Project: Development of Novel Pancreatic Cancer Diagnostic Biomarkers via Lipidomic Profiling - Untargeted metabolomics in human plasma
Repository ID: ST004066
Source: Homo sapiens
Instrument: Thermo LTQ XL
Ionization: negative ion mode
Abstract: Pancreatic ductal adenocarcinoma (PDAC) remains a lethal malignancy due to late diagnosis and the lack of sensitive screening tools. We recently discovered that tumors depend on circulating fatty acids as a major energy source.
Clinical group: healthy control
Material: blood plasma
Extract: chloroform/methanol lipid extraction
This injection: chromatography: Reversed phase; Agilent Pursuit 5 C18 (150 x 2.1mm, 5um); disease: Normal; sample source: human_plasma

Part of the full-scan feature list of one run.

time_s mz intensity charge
303 187.0 2.7e4 -
303 833.5 9.9e4 1
305 411.4 6.2e4 -
305 409.3 4.5e4 -
305 883.5 3.5e4 -
306 145.8 1.9e4 -
307 384.9 2.3e4 -
307 238.9 1.8e4 -
308 859.5 2.5e4 -
309 157.0 5.1e4 -
309 129.0 1.8e4 -
311 430.4 4.7e4 -
311 155.0 4.1e4 -
311 818.6 2.7e4 -
311 173.0 2.1e4 -
312 219.0 3.0e4 -
312 193.0 1.7e4 -
314 491.3 8.4e4 1
317 411.4 7.8e4 -
318 283.3 3.1e5 1
318 393.2 1.8e5 -
318 329.3 7.7e4 -
320 367.2 6.5e5 1
320 370.3 2.5e5 1
320 353.3 2.4e5 -
320 835.5 7.6e4 -
320 293.2 7.3e4 -
320 115.2 5.7e4 -
321 372.3 9.2e4 -
321 393.3 9.1e4 -
321 457.2 8.6e4 -
323 764.5 5.1e4 -
323 885.5 6.3e5 1
323 344.0 2.0e5 -
323 187.0 7.2e4 -
323 465.3 6.9e4 -
324 145.8 6.5e4 -
324 115.2 5.4e4 -
326 139.0 7.7e4 -
326 115.2 5.2e4 -
326 193.0 5.1e4 -
326 145.8 4.1e4 -
326 861.5 1.6e5 1
326 790.5 4.9e4 -
326 219.0 4.1e4 -
328 605.4 4.7e4 -
328 283.0 4.4e4 -
331 327.3 1.5e5 -
334 163.0 2.0e4 -
338 888.6 2.2e4 -
344 111.0 2.0e4 -
344 173.0 1.5e4 -
346 293.2 2.1e4 -
349 863.6 1.6e4 -
350 113.0 6.8e5 1
350 157.0 4.2e4 -
350 103.0 2.9e4 -
350 130.0 2.0e4 -
351 446.4 1.4e4 -
354 238.9 2.0e4 -
356 316.9 1.1e5 -
356 384.9 3.2e4 -
357 249.0 2.1e5 -
357 181.0 1.5e5 -
357 729.6 5.2e4 1
357 709.6 2.7e4 -
360 787.5 2.3e4 -
361 719.5 1.5e5 1
364 653.6 2.9e4 1
367 250.1 9.1e3 -
368 745.5 1.5e5 1
370 813.5 1.9e4 -
370 129.0 1.8e4 -
372 554.5 1.3e4 -
376 103.0 1.7e4 -
376 114.0 1.1e4 -
376 249.0 1.4e5 -
376 316.9 5.6e4 -
376 384.9 1.4e4 -
376 798.5 1.3e4 -
379 906.6 1.3e4 -
380 580.5 1.3e4 -
381 119.0 1.1e4 -
382 733.5 6.1e4 1
383 774.5 2.8e4 1
387 800.5 3.5e4 1
387 744.6 1.7e4 -
388 173.0 1.5e4 -
388 115.2 1.0e4 -
389 111.0 4.2e4 -
389 119.0 1.0e4 -
392 155.0 1.3e5 -
392 824.5 9.2e4 1
392 129.0 5.9e4 -
392 103.0 2.9e4 -
392 250.1 2.2e4 -
397 850.6 1.1e4 -
398 826.6 3.4e4 1
398 800.5 2.4e4 1
400 815.5 8.0e3 -
